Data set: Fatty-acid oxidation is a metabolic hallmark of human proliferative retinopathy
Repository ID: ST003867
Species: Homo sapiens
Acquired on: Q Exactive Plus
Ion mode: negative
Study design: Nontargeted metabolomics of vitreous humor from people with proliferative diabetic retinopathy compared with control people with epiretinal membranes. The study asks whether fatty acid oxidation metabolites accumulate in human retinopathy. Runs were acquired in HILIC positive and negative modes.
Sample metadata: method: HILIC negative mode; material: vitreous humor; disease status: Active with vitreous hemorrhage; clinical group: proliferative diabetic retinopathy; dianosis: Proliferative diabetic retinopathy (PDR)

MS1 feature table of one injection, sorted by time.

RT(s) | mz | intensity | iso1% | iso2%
237 | 116.035 | 1.2e6 | - | -
237 | 254.080 | 1.1e6 | - | -
237 | 201.058 | 1.0e6 | - | -
237 | 197.808 | 9.6e5 | - | -
237 | 468.327 | 9.5e5 | 40 | -
237 | 145.014 | 9.2e5 | - | -
237 | 258.997 | 7.3e5 | - | -
237 | 132.997 | 6.1e5 | - | -
237 | 136.892 | 5.4e5 | - | -
237 | 316.956 | 5.3e5 | - | -
237 | 322.856 | 4.2e5 | - | -
237 | 264.897 | 3.7e5 | - | -
237 | 320.859 | 3.1e5 | - | -
237 | 200.061 | 3.0e5 | - | -
237 | 260.994 | 2.8e5 | - | -
237 | 318.953 | 2.7e5 | - | -
237 | 134.061 | 2.5e5 | - | -
237 | 138.056 | 2.1e5 | - | -
237 | 210.089 | 2.1e5 | - | -
237 | 115.021 | 2.1e5 | - | -
237 | 274.052 | 2.0e5 | - | -
237 | 190.044 | 1.3e6 | - | -
237 | 205.017 | 1.2e6 | - | -
237 | 188.045 | 9.3e5 | - | -
237 | 204.942 | 7.4e5 | - | -
237 | 335.079 | 6.2e5 | - | -
237 | 206.939 | 5.4e5 | - | -
237 | 262.900 | 4.8e5 | - | -
237 | 263.104 | 4.7e5 | - | -
237 | 255.822 | 4.5e5 | - | -
237 | 163.025 | 4.5e5 | - | -
237 | 75.009 | 3.8e5 | - | -
237 | 256.077 | 3.3e5 | - | -
237 | 164.836 | 3.1e5 | - | -
237 | 324.853 | 2.9e5 | - | -
237 | 309.082 | 2.7e5 | - | -
237 | 204.088 | 2.6e5 | - | -
237 | 224.947 | 2.5e5 | - | -
237 | 231.099 | 2.2e5 | - | -
237 | 127.040 | 2.0e5 | - | -
237 | 195.811 | 7.1e5 | - | -
237 | 500.636 | 3.5e5 | - | -
237 | 444.242 | 2.4e5 | - | -
237 | 247.014 | 1.9e5 | - | -
237 | 328.757 | 6.3e5 | - | -
237 | 444.674 | 3.9e5 | - | -
237 | 382.722 | 2.4e5 | - | -
237 | 560.593 | 2.2e5 | - | -
238 | 384.719 | 4.4e5 | - | -
238 | 386.716 | 4.0e5 | - | -
238 | 330.754 | 3.7e5 | - | -
238 | 502.633 | 3.7e5 | - | -
238 | 128.999 | 3.6e5 | - | -
238 | 220.109 | 3.2e5 | - | -
238 | 504.630 | 2.4e5 | - | -
238 | 193.018 | 2.4e5 | - | -
238 | 446.672 | 2.4e5 | - | -
238 | 136.878 | 2.0e5 | - | -
238 | 208.845 | 1.5e6 | - | -
238 | 272.795 | 8.8e5 | - | -
238 | 326.760 | 8.5e5 | - | -
238 | 117.056 | 5.1e5 | - | -
238 | 324.763 | 4.8e5 | - | -
238 | 174.017 | 3.9e5 | - | -
238 | 195.033 | 3.8e5 | - | -
238 | 125.001 | 3.1e5 | - | -
238 | 442.677 | 2.8e5 | - | -
238 | 249.045 | 2.0e5 | - | -
238 | 463.265 | 2.2e5 | - | -
239 | 262.945 | 3.5e5 | - | -
239 | 173.057 | 2.9e5 | - | -
239 | 92.925 | 3.7e5 | - | -
239 | 666.981 | 2.8e5 | - | -
239 | 263.846 | 2.2e5 | - | -
239 | 388.713 | 2.1e5 | - | -
239 | 85.361 | 2.1e5 | - | -
239 | 213.074 | 1.7e5 | - | -
239 | 83.657 | 1.3e5 | - | -
239 | 111.009 | 1.7e6 | 4 | -
239 | 212.839 | 1.1e6 | - | -
239 | 307.049 | 3.9e5 | - | -
239 | 415.074 | 3.5e5 | - | -
239 | 190.072 | 3.4e5 | - | -
239 | 262.060 | 2.0e5 | - | -
240 | 82.030 | 1.1e6 | - | -
240 | 214.836 | 2.8e5 | - | -
240 | 223.046 | 4.9e5 | - | -
240 | 150.023 | 4.6e5 | - | -
240 | 321.064 | 4.4e5 | - | -
240 | 228.965 | 3.2e5 | - | -
240 | 127.023 | 2.5e5 | - | -
240 | 161.009 | 9.6e5 | - | -
240 | 85.029 | 8.4e5 | - | -
240 | 162.839 | 7.0e5 | - | -
240 | 227.968 | 4.6e5 | 11 | -
240 | 203.890 | 3.1e5 | - | -
240 | 315.002 | 2.2e5 | - | -
240 | 314.006 | 1.9e5 | - | -
240 | 264.942 | 1.6e5 | - | -
240 | 158.046 | 1.5e5 | - | -
